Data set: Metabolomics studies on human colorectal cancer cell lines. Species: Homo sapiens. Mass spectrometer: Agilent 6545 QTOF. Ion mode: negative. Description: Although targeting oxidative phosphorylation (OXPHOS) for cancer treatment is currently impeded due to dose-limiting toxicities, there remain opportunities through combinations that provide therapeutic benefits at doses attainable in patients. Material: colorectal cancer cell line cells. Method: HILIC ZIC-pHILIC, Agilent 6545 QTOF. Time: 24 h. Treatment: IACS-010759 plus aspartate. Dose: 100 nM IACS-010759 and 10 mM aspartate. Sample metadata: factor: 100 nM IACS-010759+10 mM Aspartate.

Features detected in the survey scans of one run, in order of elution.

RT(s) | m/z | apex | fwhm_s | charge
187 | 811.530 | 3.7e3 | 19 | -
187 | 892.612 | 2.9e3 | 11 | -
187 | 81.046 | 2.3e3 | 8 | -
187 | 698.471 | 1.9e3 | 5 | -
188 | 822.548 | 5.6e3 | 5 | -
188 | 776.494 | 4.4e3 | 4 | 1
188 | 562.898 | 2.3e3 | 11 | -
188 | 813.545 | 3.8e3 | 23 | -
188 | 99.045 | 2.2e3 | 20 | -
189 | 293.196 | 4.2e3 | 9 | -
189 | 394.998 | 3.5e3 | 14 | -
189 | 763.520 | 2.5e3 | 5 | -
189 | 734.490 | 2.2e3 | 6 | -
189 | 267.180 | 1.9e3 | 5 | -
190 | 815.560 | 3.8e3 | 28 | -
190 | 856.506 | 2.4e3 | 20 | -
190 | 109.934 | 2.4e3 | 11 | -
190 | 871.615 | 2.0e3 | 5 | -
190 | 240.161 | 1.9e3 | 8 | -
190 | 891.605 | 3.2e3 | 5 | -
190 | 832.505 | 2.6e3 | 22 | -
191 | 489.277 | 7.5e3 | 19 | -
191 | 805.501 | 3.3e3 | 14 | -
192 | 719.484 | 3.8e3 | 24 | -
192 | 797.536 | 3.7e3 | 24 | 1
192 | 699.978 | 3.6e3 | 25 | -
192 | 917.602 | 2.8e3 | 18 | -
192 | 475.313 | 2.3e3 | 15 | -
192 | 769.497 | 2.3e3 | 9 | -
192 | 223.188 | 2.2e3 | 11 | -
192 | 113.061 | 2.0e3 | 10 | -
192 | 700.006 | 2.0e3 | 12 | -
192 | 685.989 | 2.0e3 | 9 | -
193 | 911.560 | 8.8e3 | 21 | 1
193 | 869.555 | 6.7e3 | 30 | -
193 | 838.548 | 5.2e3 | 26 | 1
193 | 890.592 | 5.1e3 | 11 | -
193 | 858.520 | 5.0e3 | 23 | -
193 | 901.575 | 2.5e3 | 19 | -
193 | 831.499 | 2.5e3 | 20 | -
193 | 534.388 | 2.3e3 | 17 | -
193 | 812.542 | 8.7e3 | 22 | -
193 | 814.556 | 8.0e3 | 27 | -
193 | 817.498 | 5.1e3 | 14 | -
193 | 717.466 | 3.8e3 | 18 | -
193 | 344.999 | 3.6e3 | 56 | -
193 | 841.513 | 3.2e3 | 22 | -
193 | 875.556 | 2.1e3 | 14 | -
193 | 801.554 | 1.9e3 | 14 | -
194 | 733.487 | 6.2e3 | 28 | 1
194 | 913.575 | 5.4e3 | 19 | -
194 | 421.225 | 5.0e3 | 41 | -
194 | 489.301 | 4.8e3 | 6 | -
194 | 465.328 | 4.5e3 | 14 | 1
194 | 855.500 | 3.4e3 | 26 | -
194 | 713.493 | 3.2e3 | 16 | -
194 | 535.282 | 3.0e3 | 21 | -
195 | 866.549 | 8.8e3 | 16 | -
195 | 881.516 | 5.1e3 | 19 | -
195 | 685.462 | 3.8e3 | 32 | 2
195 | 759.509 | 3.7e3 | 28 | -
195 | 430.972 | 3.4e3 | 88 | -
195 | 490.279 | 3.0e3 | 17 | -
195 | 719.519 | 2.9e3 | 18 | -
195 | 892.594 | 2.7e3 | 5 | -
195 | 899.553 | 1.9e3 | 3 | -
195 | 771.517 | 5.8e3 | 20 | -
195 | 850.550 | 4.0e3 | 7 | -
195 | 635.487 | 3.2e3 | 28 | -
195 | 353.210 | 2.9e3 | 24 | -
195 | 826.555 | 2.4e3 | 45 | -
195 | 543.440 | 2.3e3 | 24 | -
195 | 439.377 | 2.3e3 | 14 | -
196 | 671.463 | 6.6e3 | 44 | -
196 | 1191.765 | 4.2e3 | 14 | 1
196 | 873.545 | 2.6e3 | 17 | -
196 | 621.598 | 2.6e3 | 18 | -
196 | 877.577 | 2.5e3 | 12 | -
196 | 879.590 | 2.4e3 | 29 | -
196 | 914.584 | 2.4e3 | 17 | -
196 | 611.521 | 2.2e3 | 18 | -
197 | 533.385 | 4.6e3 | 19 | -
197 | 871.576 | 3.3e3 | 14 | -
197 | 686.467 | 3.3e3 | 17 | -
197 | 872.607 | 2.8e3 | 30 | -
197 | 895.576 | 2.7e3 | 27 | -
197 | 817.566 | 2.6e3 | 4 | -
197 | 643.433 | 2.3e3 | 21 | -
197 | 712.521 | 2.2e3 | 8 | -
197 | 395.243 | 5.9e3 | 16 | -
197 | 823.576 | 5.6e3 | 45 | -
197 | 475.287 | 4.2e3 | 24 | -
197 | 539.522 | 3.9e3 | 24 | -
197 | 663.517 | 3.4e3 | 23 | -
197 | 875.609 | 3.1e3 | 47 | -
197 | 620.621 | 3.1e3 | 6 | -
197 | 474.427 | 2.5e3 | 9 | -
197 | 840.546 | 2.5e3 | 7 | -
197 | 637.499 | 2.3e3 | 11 | -
198 | 530.464 | 7.0e3 | 22 | -
198 | 562.501 | 6.7e3 | 30 | 1
198 | 787.559 | 6.2e3 | 18 | -
198 | 870.587 | 5.1e3 | 39 | -
198 | 852.572 | 4.9e3 | 39 | 1
198 | 755.564 | 4.4e3 | 30 | -
198 | 195.005 | 4.0e3 | 80 | -
198 | 309.278 | 3.9e3 | 24 | -
198 | 618.580 | 3.8e3 | 25 | -
198 | 339.325 | 3.6e3 | 28 | -
198 | 740.555 | 3.6e3 | 26 | -
198 | 891.595 | 3.6e3 | 7 | -
198 | 421.250 | 3.4e3 | 17 | -
198 | 256.256 | 3.4e3 | 4 | -
198 | 697.479 | 3.2e3 | 9 | -
198 | 609.504 | 3.1e3 | 24 | -
198 | 882.519 | 2.7e3 | 22 | -
198 | 784.511 | 2.3e3 | 22 | -
198 | 829.574 | 2.2e3 | 20 | -
198 | 591.373 | 2.2e3 | 16 | -
198 | 690.499 | 2.1e3 | 9 | -
198 | 657.425 | 2.0e3 | 14 | -
199 | 741.581 | 8.5e3 | 30 | -
199 | 721.498 | 8.0e3 | 34 | -
199 | 672.610 | 7.5e3 | 26 | -
199 | 758.496 | 6.6e3 | 32 | -
199 | 868.559 | 6.6e3 | 41 | -
199 | 830.587 | 6.4e3 | 45 | -
199 | 842.575 | 6.3e3 | 43 | -
199 | 329.249 | 6.1e3 | 10 | -
199 | 878.593 | 4.4e3 | 40 | -
199 | 674.491 | 3.7e3 | 15 | -
199 | 637.533 | 3.6e3 | 26 | -
199 | 664.622 | 3.2e3 | 27 | -
199 | 660.626 | 3.2e3 | 30 | 1
199 | 285.220 | 2.4e3 | 20 | -
199 | 279.252 | 2.4e3 | 24 | -
199 | 118.029 | 2.3e3 | 8 | -
199 | 851.553 | 2.3e3 | 18 | -
199 | 61.004 | 2.1e3 | 8 | -
199 | 630.614 | 1.9e3 | 5 | -
199 | 326.186 | 7.5e3 | 34 | -
199 | 329.248 | 6.7e3 | 18 | -
199 | 419.252 | 5.8e3 | 43 | -
199 | 495.245 | 5.4e3 | 29 | 1
199 | 474.401 | 4.9e3 | 31 | -
199 | 279.232 | 4.5e3 | 24 | -
199 | 850.575 | 3.3e3 | 14 | -
199 | 894.583 | 3.2e3 | 30 | -
199 | 803.563 | 2.9e3 | 48 | -
199 | 809.593 | 2.5e3 | 9 | -
199 | 313.166 | 2.2e3 | 7 | -
199 | 667.371 | 2.1e3 | 7 | -
200 | 130.993 | 8.6e3 | 57 | -
200 | 713.551 | 7.2e3 | 26 | -
200 | 753.548 | 6.9e3 | 38 | -
200 | 644.595 | 6.1e3 | 23 | -
200 | 880.602 | 3.6e3 | 30 | 1
200 | 495.269 | 3.5e3 | 11 | -
200 | 534.559 | 3.1e3 | 33 | -
200 | 118.016 | 2.8e3 | 55 | -
200 | 508.471 | 2.8e3 | 28 | -
200 | 896.590 | 2.4e3 | 19 | -
200 | 713.993 | 2.3e3 | 18 | -
200 | 800.544 | 2.2e3 | 24 | -
200 | 1044.930 | 2.0e3 | 29 | -
201 | 724.522 | 7.6e3 | 45 | 1
201 | 564.551 | 6.8e3 | 26 | 1
201 | 854.587 | 5.9e3 | 42 | -
201 | 816.554 | 4.9e3 | 46 | -
201 | 674.633 | 4.1e3 | 30 | 1
201 | 770.563 | 3.6e3 | 42 | -
201 | 758.563 | 3.6e3 | 39 | -
201 | 685.513 | 3.5e3 | 26 | -
201 | 433.138 | 3.5e3 | 34 | -
201 | 756.562 | 3.1e3 | 39 | 1
201 | 686.499 | 2.9e3 | 16 | -
201 | 340.227 | 2.8e3 | 32 | -
201 | 657.484 | 2.7e3 | 38 | -
201 | 892.582 | 2.5e3 | 18 | -
201 | 671.611 | 2.3e3 | 19 | -
201 | 690.618 | 2.0e3 | 20 | -
201 | 355.246 | 2.0e3 | 8 | -
201 | 411.345 | 1.9e3 | 13 | -
201 | 267.231 | 1.9e3 | 24 | -
201 | 282.270 | 7.3e3 | 28 | -
201 | 673.485 | 7.0e3 | 41 | -
201 | 672.486 | 6.4e3 | 45 | -
201 | 535.546 | 5.4e3 | 30 | -
201 | 826.672 | 4.2e3 | 35 | 1
201 | 739.504 | 4.0e3 | 53 | -
201 | 534.486 | 3.8e3 | 22 | -
201 | 828.571 | 3.5e3 | 49 | -
201 | 632.594 | 3.5e3 | 26 | -
201 | 650.637 | 3.4e3 | 30 | -
201 | 634.610 | 3.3e3 | 25 | -
201 | 840.535 | 3.2e3 | 20 | -
201 | 736.485 | 3.2e3 | 5 | -
201 | 632.626 | 3.1e3 | 25 | -
201 | 824.570 | 2.0e3 | 17 | -
201 | 871.645 | 2.0e3 | 14 | -
